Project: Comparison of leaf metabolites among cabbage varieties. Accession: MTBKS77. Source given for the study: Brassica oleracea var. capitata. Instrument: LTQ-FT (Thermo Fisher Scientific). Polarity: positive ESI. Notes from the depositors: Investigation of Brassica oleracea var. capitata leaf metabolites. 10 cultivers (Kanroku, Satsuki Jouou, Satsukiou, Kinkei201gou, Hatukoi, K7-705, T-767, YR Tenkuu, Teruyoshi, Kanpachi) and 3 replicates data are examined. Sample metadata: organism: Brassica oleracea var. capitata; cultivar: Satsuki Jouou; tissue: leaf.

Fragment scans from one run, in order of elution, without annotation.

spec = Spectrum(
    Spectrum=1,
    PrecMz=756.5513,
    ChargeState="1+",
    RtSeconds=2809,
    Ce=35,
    productMz=[288.228,414.092,426.338,444.422,476.185,477.696,478.497,495.573,496.742,500.311,518.133,543.563,572.282,573.179,597.336,599.131,615.414,625.664,631.001,644.409,646.534,657.523,672.174,679.217,719.997,738.556],
    ab=[60,294,54,134,202,122,498,109,79,999,603,171,300,312,185,103,85,281,259,361,337,442,122,146,160,403]
)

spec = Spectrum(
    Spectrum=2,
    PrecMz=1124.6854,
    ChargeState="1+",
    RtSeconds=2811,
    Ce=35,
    productMz=[863.402,864.591,882.416,898.710,899.523,994.579,995.609,1037.676,1038.609,1062.705,1065.570,1066.599,1067.568,1095.614,1096.648,1105.705,1106.648],
    ab=[14,16,10,15,14,45,58,18,40,11,520,999,19,12,39,113,249]
)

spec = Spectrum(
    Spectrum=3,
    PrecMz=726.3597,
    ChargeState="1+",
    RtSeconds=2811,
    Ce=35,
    productMz=[334.380,365.999,371.364,387.310,389.371,427.322,432.001,445.306,460.823,469.286,479.687,514.783,586.918,595.525,596.450,608.281,609.391,612.554,613.357,614.319,622.596,627.325,628.488,658.312,689.519,690.337,707.647,708.365],
    ab=[45,42,76,53,25,28,29,33,27,29,58,38,42,149,765,99,104,78,999,119,31,293,92,41,42,53,209,425]
)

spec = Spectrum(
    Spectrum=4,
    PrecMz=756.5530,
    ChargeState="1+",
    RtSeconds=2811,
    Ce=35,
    productMz=[335.239,482.842,496.266,500.290,503.579,530.439,571.579,587.998,599.383,610.601,613.600,614.233,615.688,644.592,677.648,682.215,692.367,693.423,713.287,723.989,738.715],
    ab=[110,91,999,720,174,75,77,44,106,136,33,96,74,190,44,196,124,33,82,253,104]
)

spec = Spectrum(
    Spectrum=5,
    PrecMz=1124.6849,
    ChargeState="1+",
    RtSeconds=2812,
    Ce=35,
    productMz=[863.434,864.506,898.539,899.580,949.690,994.621,995.619,1037.667,1038.620,1062.836,1065.584,1066.627,1067.690,1095.587,1096.705,1105.629,1106.744],
    ab=[16,25,14,13,13,46,72,26,38,14,630,999,21,22,41,156,270]
)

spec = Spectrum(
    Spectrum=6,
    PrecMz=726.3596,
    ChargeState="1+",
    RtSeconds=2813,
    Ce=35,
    productMz=[252.122,255.241,273.320,329.313,332.366,342.970,348.983,371.333,416.439,480.418,490.568,516.341,557.584,596.469,609.289,613.292,614.535,627.585,628.553,631.395,635.357,640.540,641.639,642.504,694.602,707.214,708.334,710.614],
    ab=[29,26,28,31,29,35,29,66,43,119,30,52,44,182,97,999,135,157,100,113,64,48,48,27,48,139,92,109]
)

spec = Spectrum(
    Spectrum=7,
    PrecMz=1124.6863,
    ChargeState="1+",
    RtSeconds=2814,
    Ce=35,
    productMz=[863.682,864.667,898.553,899.623,949.692,994.543,995.526,1037.660,1038.659,1062.671,1065.798,1066.675,1067.666,1095.707,1096.703,1105.647,1106.620],
    ab=[23,18,14,16,17,62,77,20,54,15,811,999,19,23,36,127,287]
)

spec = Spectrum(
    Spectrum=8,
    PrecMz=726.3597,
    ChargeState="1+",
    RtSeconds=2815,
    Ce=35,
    productMz=[333.115,445.181,459.352,484.346,503.814,515.751,523.418,569.331,581.504,583.633,595.859,596.541,607.445,608.427,609.447,611.242,613.429,614.227,614.834,626.194,627.493,628.342,658.222,681.415,694.327,707.518,708.334,709.414],
    ab=[36,72,17,47,30,18,17,45,22,34,101,957,17,71,42,22,999,220,59,17,341,92,15,17,53,288,858,16]
)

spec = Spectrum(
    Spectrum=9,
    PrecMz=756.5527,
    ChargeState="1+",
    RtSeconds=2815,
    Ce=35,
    productMz=[277.254,311.096,348.365,406.384,435.251,478.128,478.737,496.407,500.479,536.810,538.238,541.241,545.199,573.430,587.812,592.445,608.411,613.602,615.086,615.694,625.713,643.671,644.657,658.427,673.176,725.129,737.582,738.802],
    ab=[63,159,216,57,45,540,223,436,999,60,43,95,90,183,43,81,75,105,72,42,51,176,51,192,165,99,185,124]
)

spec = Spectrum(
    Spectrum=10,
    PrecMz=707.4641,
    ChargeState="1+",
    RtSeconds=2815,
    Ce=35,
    productMz=[425.660,503.552,521.597,537.641,539.287,559.599,577.576,595.543,609.511,613.556,689.205],
    ab=[13,20,35,12,28,22,30,999,19,50,21]
)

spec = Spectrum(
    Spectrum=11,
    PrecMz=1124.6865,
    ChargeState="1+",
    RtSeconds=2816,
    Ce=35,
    productMz=[863.453,864.477,881.414,898.515,899.651,948.698,949.769,994.600,995.595,1037.664,1038.655,1061.756,1062.829,1065.668,1066.633,1067.581,1095.664,1096.733,1105.669,1106.656],
    ab=[24,21,13,19,12,10,14,74,61,33,34,16,15,999,939,12,37,34,240,240]
)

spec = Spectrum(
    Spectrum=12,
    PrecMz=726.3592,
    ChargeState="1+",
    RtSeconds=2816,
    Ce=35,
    productMz=[302.374,354.399,413.247,429.797,433.448,481.104,514.289,523.073,529.794,535.577,541.664,557.488,573.970,575.328,596.581,613.430,614.319,621.616,625.420,626.609,627.468,628.645,639.478,653.257,693.295,697.610,707.462,708.490],
    ab=[80,43,47,36,37,52,77,55,53,92,47,44,46,40,180,999,234,50,111,33,367,196,42,40,61,59,168,167]
)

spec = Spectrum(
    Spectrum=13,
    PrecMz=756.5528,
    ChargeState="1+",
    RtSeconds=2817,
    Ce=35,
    productMz=[249.097,299.091,306.178,441.231,443.130,478.446,494.566,496.086,496.698,500.390,501.496,513.258,553.770,590.372,614.440,626.334,627.554,644.507,658.414,678.080,696.315,738.392],
    ab=[67,44,47,87,43,762,101,639,234,999,89,208,793,222,54,50,140,842,89,151,87,309]
)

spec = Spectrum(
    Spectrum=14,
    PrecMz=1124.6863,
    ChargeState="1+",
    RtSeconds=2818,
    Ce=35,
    productMz=[863.436,864.659,882.471,898.661,899.557,949.686,994.705,995.729,1037.710,1038.759,1062.666,1065.700,1066.662,1067.666,1095.598,1096.628,1105.618,1106.617],
    ab=[22,20,11,11,11,13,52,61,19,44,16,593,999,17,23,37,142,256]
)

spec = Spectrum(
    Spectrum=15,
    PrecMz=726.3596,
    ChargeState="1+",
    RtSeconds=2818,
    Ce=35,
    productMz=[365.067,368.172,371.343,450.993,462.441,470.124,474.359,529.628,542.326,559.211,569.520,595.985,596.654,597.543,599.182,609.502,612.280,613.552,614.543,627.374,628.489,629.571,631.798,655.411,664.726,675.370,707.639,708.348],
    ab=[66,36,181,51,128,47,44,45,62,89,187,246,89,37,50,247,146,999,399,626,218,51,186,234,71,122,442,310]
)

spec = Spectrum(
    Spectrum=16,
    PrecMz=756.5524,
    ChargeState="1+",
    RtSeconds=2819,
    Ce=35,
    productMz=[305.039,355.062,430.366,475.339,476.328,478.461,495.873,500.488,518.163,573.477,596.498,615.375,621.490,644.579,658.494,738.238],
    ab=[89,206,370,113,170,112,487,128,411,139,235,61,124,999,368,234]
)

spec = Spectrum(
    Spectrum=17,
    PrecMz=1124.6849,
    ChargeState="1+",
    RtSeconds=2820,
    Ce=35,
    productMz=[767.320,863.471,864.521,898.492,948.560,949.716,994.625,995.579,1037.708,1038.638,1061.702,1062.771,1065.660,1066.654,1067.560,1095.578,1096.611,1105.657,1106.663],
    ab=[11,28,20,18,15,16,73,82,33,44,11,18,852,999,20,28,43,204,292]
)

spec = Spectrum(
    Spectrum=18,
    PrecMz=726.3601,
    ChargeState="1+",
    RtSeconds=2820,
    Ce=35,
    productMz=[317.756,329.263,333.098,371.184,423.294,428.355,431.283,469.886,516.290,526.189,583.590,595.313,596.413,597.938,599.449,601.449,609.383,613.553,614.591,627.492,628.346,630.328,640.201,657.919,685.425,695.931,707.312,708.199],
    ab=[75,85,44,73,68,53,82,42,152,57,69,61,299,75,52,150,73,999,292,859,93,123,161,44,41,40,619,386]
)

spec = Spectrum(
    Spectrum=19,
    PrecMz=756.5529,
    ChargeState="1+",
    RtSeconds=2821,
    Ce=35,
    productMz=[285.039,334.152,379.140,437.396,440.846,474.762,476.196,478.548,494.425,496.282,500.365,529.511,531.635,576.218,588.806,598.394,615.166,625.426,639.381,643.478,644.520,657.531,658.666,663.592,671.313,737.646,738.457,739.831],
    ab=[83,59,45,90,60,45,71,223,88,456,999,126,68,66,74,68,64,194,114,247,341,87,148,61,79,304,379,47]
)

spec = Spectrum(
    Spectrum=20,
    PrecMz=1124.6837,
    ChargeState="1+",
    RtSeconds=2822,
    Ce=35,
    productMz=[863.654,864.540,898.458,899.628,949.559,994.548,995.718,1037.634,1038.604,1062.787,1065.597,1066.620,1067.621,1095.551,1096.699,1105.655,1106.631],
    ab=[16,15,13,20,11,61,61,23,40,15,640,999,19,29,44,135,239]
)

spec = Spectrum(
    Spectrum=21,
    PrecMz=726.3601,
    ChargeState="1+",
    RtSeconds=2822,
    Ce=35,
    productMz=[213.043,265.324,285.354,305.146,315.237,371.297,447.079,465.111,509.142,517.190,518.289,520.447,542.301,554.355,573.195,595.335,596.436,597.428,609.486,613.291,614.433,627.358,628.397,631.488,672.328,681.062,707.179,708.271],
    ab=[16,21,28,30,107,98,24,50,36,22,24,15,19,29,22,89,662,84,144,999,221,302,51,26,26,28,377,344]
)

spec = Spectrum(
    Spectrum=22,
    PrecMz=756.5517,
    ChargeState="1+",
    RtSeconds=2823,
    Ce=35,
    productMz=[301.133,476.481,477.440,478.396,496.366,500.388,517.534,545.745,573.498,583.497,586.403,594.308,603.375,615.377,643.545,644.442,647.052,658.363,673.369,674.500,697.180,738.419,739.670],
    ab=[178,388,289,200,933,428,58,119,203,414,165,246,168,199,879,627,184,999,378,145,116,648,393]
)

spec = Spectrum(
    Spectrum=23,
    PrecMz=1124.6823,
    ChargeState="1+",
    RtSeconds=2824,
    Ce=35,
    productMz=[863.482,864.517,898.563,949.643,994.556,995.588,1037.705,1038.684,1062.731,1065.709,1066.639,1067.705,1095.622,1096.606,1105.648,1106.588],
    ab=[20,20,15,15,61,72,31,30,13,735,999,13,23,48,182,243]
)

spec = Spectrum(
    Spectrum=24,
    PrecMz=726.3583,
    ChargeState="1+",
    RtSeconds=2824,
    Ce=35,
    productMz=[240.941,275.305,334.736,371.178,431.292,463.662,468.104,469.149,471.430,515.227,563.915,583.675,596.070,597.010,597.625,610.355,612.909,613.568,614.572,627.471,628.473,631.582,652.274,669.456,694.294,707.422,708.476,709.981],
    ab=[106,127,132,192,84,104,213,72,103,164,77,83,97,275,161,82,74,999,304,723,368,162,100,368,90,450,110,81]
)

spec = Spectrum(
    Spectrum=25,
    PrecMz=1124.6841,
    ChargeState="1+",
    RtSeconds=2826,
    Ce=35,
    productMz=[863.600,864.553,898.525,948.656,949.714,994.567,995.621,1037.667,1038.692,1061.811,1062.843,1065.670,1066.645,1067.686,1095.666,1096.643,1105.676,1106.636],
    ab=[27,16,23,16,12,79,67,32,39,14,15,999,993,12,33,35,237,249]
)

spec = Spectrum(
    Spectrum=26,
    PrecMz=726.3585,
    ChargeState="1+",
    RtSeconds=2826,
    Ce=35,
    productMz=[283.950,371.420,372.954,389.387,411.202,473.220,474.387,479.211,517.150,533.296,536.333,545.133,555.671,596.449,597.343,609.587,611.618,613.475,614.792,623.458,627.476,628.505,636.407,657.411,678.561,689.565,707.495,708.538],
    ab=[41,79,32,127,41,81,53,49,37,40,84,73,36,237,58,111,152,999,156,55,890,188,149,49,71,35,464,258]
)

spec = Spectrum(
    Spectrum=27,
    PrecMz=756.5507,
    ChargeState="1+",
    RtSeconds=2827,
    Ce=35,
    productMz=[292.055,383.363,397.362,410.172,457.223,478.293,496.337,500.283,548.230,559.569,598.455,600.530,638.714,643.720,644.694,658.515,697.765,737.491,738.264,739.130],
    ab=[77,277,113,64,200,665,921,999,250,141,122,209,141,307,256,158,239,292,388,59]
)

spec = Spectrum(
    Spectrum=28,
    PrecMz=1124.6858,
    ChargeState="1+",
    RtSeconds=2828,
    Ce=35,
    productMz=[863.624,864.553,898.581,899.477,949.502,994.562,995.584,1037.733,1038.640,1065.649,1066.626,1067.662,1095.636,1096.720,1105.823,1106.632],
    ab=[14,14,14,17,13,42,70,17,46,470,999,18,15,46,116,255]
)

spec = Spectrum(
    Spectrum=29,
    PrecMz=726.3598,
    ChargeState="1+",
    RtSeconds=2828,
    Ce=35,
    productMz=[251.213,301.128,331.386,353.205,371.319,443.709,469.283,472.955,486.950,514.416,540.609,554.667,592.560,595.383,596.272,605.490,609.314,613.340,614.321,627.438,628.484,655.642,667.294,689.418,690.319,695.541,707.842,708.590],
    ab=[68,100,194,80,128,40,54,37,69,113,57,96,100,105,320,45,91,999,158,390,280,97,235,37,53,61,349,97]
)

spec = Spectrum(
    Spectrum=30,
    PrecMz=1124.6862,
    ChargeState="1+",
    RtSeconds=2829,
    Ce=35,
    productMz=[768.418,863.538,864.472,898.534,899.622,948.735,949.638,994.583,995.695,1037.605,1038.753,1062.645,1065.693,1066.646,1067.651,1095.615,1096.633,1105.654,1106.607],
    ab=[10,18,20,17,20,14,10,64,62,23,38,17,742,999,16,27,41,177,250]
)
